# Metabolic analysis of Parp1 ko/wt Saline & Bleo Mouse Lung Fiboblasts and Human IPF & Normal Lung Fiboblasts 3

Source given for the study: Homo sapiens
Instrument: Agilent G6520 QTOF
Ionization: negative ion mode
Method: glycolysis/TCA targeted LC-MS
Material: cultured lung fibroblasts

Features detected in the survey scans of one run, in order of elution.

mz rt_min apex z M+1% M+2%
375.029 17.56 1.1e3 1 39 -
319.041 17.56 1.1e3 - - -
338.977 17.56 8.6e2 - - -
613.080 17.56 8.4e2 - - -
299.002 17.56 7.6e2 - - -
448.993 17.56 7.2e2 - - -
387.000 17.57 1.6e3 - - -
827.985 17.57 1.2e3 - - -
541.030 17.57 8.4e2 - - -
490.039 17.57 7.6e2 - - -
291.023 17.59 6.9e2 - - -
394.943 17.61 1.6e3 - - -
171.100 17.61 9.2e2 - - -
334.951 17.61 7.9e2 - - -
143.105 17.61 6.3e2 - - -
216.910 17.62 1.6e3 - - -
134.914 17.62 1.2e3 - - -
336.996 17.62 1.2e3 - - -
563.068 17.62 8.8e2 - - -
426.079 17.62 8.3e2 - - -
549.058 17.62 6.7e2 - - -
338.983 17.62 6.4e2 - - -
332.956 17.64 1.5e3 - - -
118.942 17.64 1.4e3 - - -
300.042 17.64 1.0e3 - - -
446.051 17.64 9.6e2 - - -
176.928 17.64 6.2e2 - - -
404.040 17.66 1.0e3 - - -
582.072 17.66 8.6e2 - - -
557.007 17.66 7.1e2 - - -
252.915 17.67 1.7e3 - - -
318.977 17.67 8.8e2 - - -
399.009 17.67 6.8e2 - - -
379.995 17.67 6.8e2 - - -
1008.006 17.67 6.4e2 - - -
284.267 17.69 1.1e3 - - -
426.083 17.69 1.0e3 - - -
523.046 17.69 9.1e2 - - -
455.092 17.69 7.1e2 - - -
563.086 17.71 9.5e2 - - -
282.020 17.71 8.8e2 - - -
258.921 17.71 7.0e2 - - -
628.055 17.72 1.7e3 1 31 -
644.028 17.72 1.5e3 - - -
246.971 17.72 9.6e2 - - -
686.096 17.72 7.8e2 - - -
522.042 17.72 6.3e2 - - -
247.043 17.74 1.2e3 - - -
384.978 17.74 8.7e2 - - -
576.071 17.74 7.8e2 - - -
171.100 17.74 6.8e2 - - -
427.077 17.74 6.4e2 - - -
503.086 17.76 9.9e2 - - -
332.950 17.76 9.8e2 - - -
667.183 17.76 7.9e2 - - -
481.975 17.77 1.0e3 - - -
516.051 17.77 8.2e2 - - -
1063.012 17.77 7.0e2 - - -
680.151 17.77 6.7e2 - - -
487.289 17.77 6.3e2 - - -
424.032 17.79 1.6e3 - - -
211.123 17.79 1.1e3 - - -
715.097 17.79 6.7e2 - - -
1007.987 17.79 6.0e2 - - -
134.043 17.81 9.4e2 - - -
1005.970 17.81 9.1e2 - - -
145.014 17.81 8.7e2 - - -
856.979 17.81 8.5e2 - - -
647.057 17.81 7.3e2 - - -
731.068 17.81 6.7e2 - - -
178.839 17.81 6.2e2 - - -
428.057 17.81 6.1e2 - - -
328.112 17.82 1.1e3 - - -
258.916 17.82 6.0e2 - - -
983.993 17.84 1.1e3 - - -
285.103 17.84 7.9e2 - - -
368.037 17.86 1.7e3 - - -
421.985 17.86 1.2e3 - - -
466.005 17.86 1.0e3 - - -
134.046 17.86 9.9e2 - - -
692.066 17.86 9.0e2 - - -
1007.996 17.86 6.7e2 - - -
360.982 17.87 1.0e3 - - -
136.935 17.87 8.7e2 - - -
502.005 17.87 8.1e2 - - -
382.988 17.89 8.9e2 - - -
398.955 17.89 7.7e2 - - -
280.024 17.89 7.6e2 - - -
173.957 17.89 7.5e2 - - -
171.138 17.89 6.0e2 - - -
247.040 17.91 1.7e3 - - -
396.958 17.91 1.5e3 - - -
959.976 17.91 1.1e3 - - -
466.012 17.92 1.5e3 - - -
345.007 17.92 1.4e3 - - -
307.087 17.92 1.1e3 - - -
338.064 17.92 6.5e2 - - -
481.981 17.94 1.2e3 - - -
693.978 17.94 6.0e2 - - -
299.003 17.94 5.9e2 - - -
200.985 17.96 1.7e3 - - -
647.062 17.96 1.1e3 - - -
176.043 17.96 8.0e2 - - -
671.092 17.96 6.2e2 - - -
442.985 17.97 1.0e3 - - -
156.993 17.97 9.5e2 - - -
211.001 17.97 7.0e2 - - -
137.022 17.99 5.8e2 - - -
247.044 18.01 1.3e3 - - -
458.958 18.01 1.1e3 - - -
478.980 18.01 1.0e3 - - -
281.250 18.02 1.1e3 - - -
272.872 18.02 8.7e2 - - -
606.067 18.04 1.6e3 - - -
480.965 18.04 8.5e2 - - -
324.949 18.04 7.4e2 - - -
978.978 18.04 6.7e2 - - -
193.054 18.06 8.1e2 - - -
305.043 18.07 1.3e3 - - -
254.912 18.07 1.2e3 - - -
261.058 18.07 9.6e2 - - -
291.029 18.07 9.1e2 - - -
214.930 18.07 6.6e2 - - -
493.023 18.09 9.5e2 - - -
307.096 18.09 8.6e2 - - -
214.938 18.09 6.7e2 - - -
312.889 18.11 1.7e3 - - -
336.885 18.11 7.1e2 - - -
156.930 18.12 1.6e3 - - -
352.857 18.12 1.1e3 - - -
324.943 18.12 9.2e2 - - -
294.882 18.12 8.8e2 - - -
178.973 18.12 6.7e2 - - -
450.829 18.12 6.4e2 - - -
236.904 18.14 1.2e3 - - -
175.946 18.14 1.0e3 - - -
193.051 18.14 7.3e2 - - -
558.067 18.14 6.5e2 - - -
291.077 18.14 6.2e2 - - -
390.864 18.14 6.1e2 - - -
356.994 18.16 5.9e2 - - -
132.867 18.17 1.4e3 - - -
330.891 18.17 1.2e3 - - -
136.928 18.17 8.3e2 - - -
134.922 18.17 6.6e2 - - -
959.983 18.19 1.3e3 - - -
968.001 18.19 1.2e3 - - -
307.090 18.19 6.6e2 - - -
173.954 18.21 1.0e3 - - -
386.028 18.21 7.8e2 - - -
236.020 18.22 1.3e3 - - -
170.902 18.22 1.2e3 - - -
284.267 18.22 9.9e2 - - -
146.045 18.24 6.3e2 - - -
129.090 18.24 6.1e2 - - -
176.979 18.26 1.1e3 - - -
285.099 18.26 9.1e2 - - -
172.899 18.26 7.3e2 - - -
176.841 18.26 6.2e2 - - -
265.038 18.26 5.9e2 - - -
604.067 18.27 1.0e3 - - -
856.980 18.27 7.5e2 - - -
588.072 18.29 1.3e3 - - -
230.914 18.29 7.8e2 - - -
235.179 18.29 6.5e2 - - -
233.925 18.31 9.1e2 - - -
132.938 18.32 1.0e3 - - -
1063.020 18.34 7.6e2 - - -
176.843 18.36 8.2e2 - - -
192.957 18.37 8.1e2 - - -
178.840 18.39 1.1e3 - - -
325.016 18.39 8.2e2 - - -
116.071 18.39 6.5e2 - - -
156.937 18.41 6.9e2 - - -
137.892 18.42 9.8e2 - - -
176.840 18.42 8.1e2 - - -
115.002 18.42 8.0e2 - - -
132.895 18.46 1.0e3 - - -
176.895 18.46 8.6e2 - - -
227.201 18.46 7.0e2 - - -
234.916 18.46 7.0e2 - - -
633.126 18.47 1.2e3 - - -
339.031 18.47 6.2e2 - - -
196.904 18.49 6.2e2 - - -
170.903 18.49 5.9e2 - - -
116.967 18.51 1.3e3 - - -
978.967 18.51 6.8e2 - - -
246.888 18.51 6.2e2 - - -
195.905 18.52 1.3e3 - - -
285.100 18.52 1.1e3 - - -
192.958 18.52 9.4e2 - - -
651.091 18.52 6.5e2 - - -
272.881 18.54 1.1e3 - - -
209.933 18.54 7.0e2 - - -
241.218 18.56 1.3e3 - - -
176.045 18.56 1.1e3 - - -
299.006 18.56 7.6e2 - - -
856.978 18.56 7.3e2 - - -
601.319 18.57 9.0e2 1 41 -
274.049 18.59 7.0e2 - - -
192.905 18.59 6.1e2 - - -
132.936 18.64 1.4e3 - - -
178.841 18.64 1.3e3 - - -
284.267 18.64 1.1e3 - - -
192.955 18.64 8.0e2 - - -
346.120 18.66 1.4e3 - - -
1063.029 18.66 6.4e2 - - -
400.005 18.67 1.3e3 - - -
133.011 18.67 1.1e3 - - -
325.020 18.67 7.2e2 - - -
246.891 18.67 6.9e2 - - -
223.021 18.67 6.0e2 - - -
208.068 18.67 5.9e2 - - -
281.248 18.69 1.1e3 - - -
143.107 18.69 8.2e2 - - -
420.006 18.69 8.0e2 - - -
299.010 18.69 7.6e2 - - -
121.030 18.71 7.8e2 - - -
384.031 18.72 9.6e2 - - -
176.839 18.72 6.9e2 - - -
346.123 18.74 1.5e3 - - -
959.988 18.74 1.3e3 - - -
435.982 18.74 9.8e2 - - -
170.831 18.74 9.7e2 - - -
982.404 18.74 8.3e2 - - -
168.836 18.74 6.2e2 - - -
495.112 18.76 9.8e2 1 29 -
192.958 18.77 1.1e3 - - -
233.922 18.77 8.4e2 - - -
275.089 18.77 7.8e2 - - -
479.137 18.77 7.7e2 - - -
172.830 18.79 1.0e3 - - -
275.085 18.79 7.2e2 - - -
325.017 18.79 7.1e2 - - -
235.179 18.79 6.2e2 - - -
116.968 18.82 1.2e3 - - -
487.281 18.82 9.2e2 - - -
234.920 18.84 6.8e2 - - -
171.097 18.84 6.4e2 - - -
171.135 18.84 6.0e2 - - -
959.977 18.86 1.3e3 - - -
209.935 18.86 6.2e2 - - -
176.044 18.87 8.6e2 - - -
285.099 18.89 1.0e3 - - -
116.070 18.92 7.4e2 - - -
288.908 18.96 1.3e3 - - -
230.021 18.97 1.5e3 - - -
967.999 18.97 1.1e3 - - -
458.927 18.97 6.9e2 - - -
248.883 18.97 6.7e2 - - -
230.915 18.97 6.4e2 - - -
581.956 18.97 6.1e2 - - -
442.950 18.99 8.8e2 - - -
404.995 18.99 8.0e2 - - -
345.086 18.99 6.5e2 - - -
420.969 19.01 8.5e2 - - -
208.067 19.02 6.9e2 - - -
470.255 19.02 6.1e2 - - -
369.019 19.06 1.4e3 - - -
176.841 19.06 7.9e2 - - -
171.138 19.07 7.9e2 - - -
227.201 19.09 6.2e2 - - -
250.977 19.09 5.9e2 - - -
1080.012 19.11 7.8e2 - - -
171.102 19.11 7.2e2 - - -
755.982 19.12 1.1e3 - - -
258.920 19.12 9.7e2 - - -
194.944 19.12 7.6e2 - - -
882.022 19.12 6.5e2 - - -
299.004 19.14 6.5e2 - - -
386.903 19.16 6.4e2 - - -
234.919 19.16 6.1e2 - - -
256.997 19.17 6.4e2 - - -
349.043 19.17 5.9e2 - - -
896.020 19.22 7.7e2 - - -
92.929 19.22 7.6e2 - - -
370.928 19.24 7.0e2 - - -
143.108 19.24 6.8e2 - - -
114.925 19.24 5.9e2 - - -
179.027 19.26 1.1e3 - - -
300.017 19.26 8.3e2 - - -
293.995 19.27 1.0e3 - - -
171.138 19.29 8.3e2 - - -
147.029 19.29 8.0e2 - - -
235.177 19.29 6.9e2 - - -
116.966 19.31 1.2e3 - - -
90.018 19.31 7.6e2 - - -
112.012 19.31 6.9e2 - - -
417.091 19.31 6.3e2 - - -
136.863 19.32 1.2e3 - - -
199.043 19.32 9.5e2 - - -
978.976 19.32 7.5e2 - - -
270.933 19.34 7.8e2 - - -
193.029 19.36 1.7e3 - - -
271.998 19.36 1.7e3 - - -
742.064 19.37 1.4e3 1 34 -
152.046 19.37 8.9e2 - - -
92.927 19.37 6.4e2 - - -
780.025 19.39 1.6e3 - - -
87.009 19.39 8.4e2 - - -
235.180 19.39 6.2e2 - - -
882.016 19.39 6.0e2 - - -
134.036 19.41 1.4e3 - - -
199.040 19.41 1.1e3 - - -
156.943 19.41 6.4e2 - - -
142.019 19.41 5.8e2 - - -
85.029 19.42 1.1e3 - - -
273.002 19.42 9.3e2 - - -
411.074 19.42 8.7e2 - - -
152.939 19.42 8.6e2 - - -
249.029 19.42 8.0e2 - - -
285.100 19.42 7.7e2 - - -
192.902 19.42 7.1e2 - - -
984.003 19.44 1.3e3 - - -
113.021 19.44 7.2e2 - - -
755.982 19.46 7.9e2 - - -
1005.967 19.46 7.7e2 - - -
300.013 19.46 7.3e2 - - -
241.217 19.47 9.7e2 - - -
248.882 19.47 6.1e2 - - -
285.097 19.49 9.5e2 - - -
272.999 19.49 9.4e2 - - -
199.045 19.49 6.7e2 - - -
206.966 19.51 1.6e3 - - -
959.980 19.51 1.3e3 - - -
601.004 19.51 8.0e2 - - -
230.913 19.52 6.8e2 - - -
130.088 19.54 7.4e2 - - -
296.871 19.54 6.2e2 - - -
638.963 19.56 7.6e2 - - -
171.102 19.57 6.9e2 - - -
176.042 19.59 6.2e2 - - -
108.900 19.59 5.8e2 - - -
176.983 19.61 1.2e3 - - -
487.288 19.61 9.8e2 - - -
654.935 19.61 8.0e2 - - -
258.919 19.62 1.4e3 - - -
685.199 19.62 1.3e3 - - -
308.978 19.62 7.2e2 - - -
117.017 19.64 6.7e2 - - -
299.002 19.66 7.5e2 - - -
439.964 19.67 7.8e2 - - -
168.989 19.67 5.8e2 - - -
241.215 19.69 7.7e2 - - -
116.070 19.69 6.0e2 - - -
178.840 19.71 6.8e2 - - -
119.135 19.74 1.1e3 - - -
403.004 19.74 9.8e2 - - -
285.100 19.74 8.6e2 - - -
136.863 19.74 8.4e2 - - -
487.284 19.76 1.1e3 - - -
827.990 19.77 8.2e2 - - -
176.045 19.77 7.5e2 - - -
1005.976 19.77 6.8e2 - - -
193.051 19.79 7.3e2 - - -
241.218 19.79 7.3e2 - - -
192.901 19.81 1.1e3 - - -
274.052 19.82 7.4e2 - - -
133.010 19.82 6.0e2 - - -
581.960 19.86 8.2e2 - - -
728.990 19.86 7.3e2 - - -
909.054 19.86 6.2e2 - - -
263.051 19.86 6.0e2 - - -
132.937 19.87 1.6e3 - - -
325.018 19.87 8.5e2 - - -
284.845 19.87 6.3e2 - - -
284.264 19.89 7.3e2 - - -
433.295 19.89 5.9e2 - - -
364.888 19.89 5.9e2 - - -
108.902 19.91 8.0e2 - - -
248.880 19.91 8.0e2 - - -
168.912 19.92 9.8e2 - - -
166.973 19.92 7.8e2 - - -
194.941 19.92 7.4e2 - - -
274.049 19.94 8.8e2 - - -
194.903 19.94 7.9e2 - - -
136.862 19.94 7.7e2 - - -
157.121 19.96 9.6e2 - - -
336.898 19.99 6.7e2 - - -
345.090 19.99 5.9e2 - - -
581.953 20.02 6.0e2 - - -
132.938 20.04 1.7e3 - - -
229.012 20.06 9.9e2 - - -
424.974 20.06 8.9e2 - - -
233.921 20.07 1.0e3 - - -
470.255 20.07 8.2e2 - - -
501.944 20.07 7.8e2 - - -
465.973 20.07 7.8e2 - - -
261.058 20.11 1.3e3 - - -
521.934 20.11 1.2e3 - - -
346.054 20.11 1.1e3 - - -
539.904 20.11 7.8e2 - - -
523.933 20.12 7.7e2 - - -
537.907 20.14 1.6e3 - - -
171.104 20.14 6.7e2 - - -
478.993 20.16 1.1e3 - - -
440.039 20.16 7.6e2 - - -
499.951 20.17 1.2e3 - - -
441.134 20.17 1.1e3 - - -
285.100 20.17 9.2e2 - - -
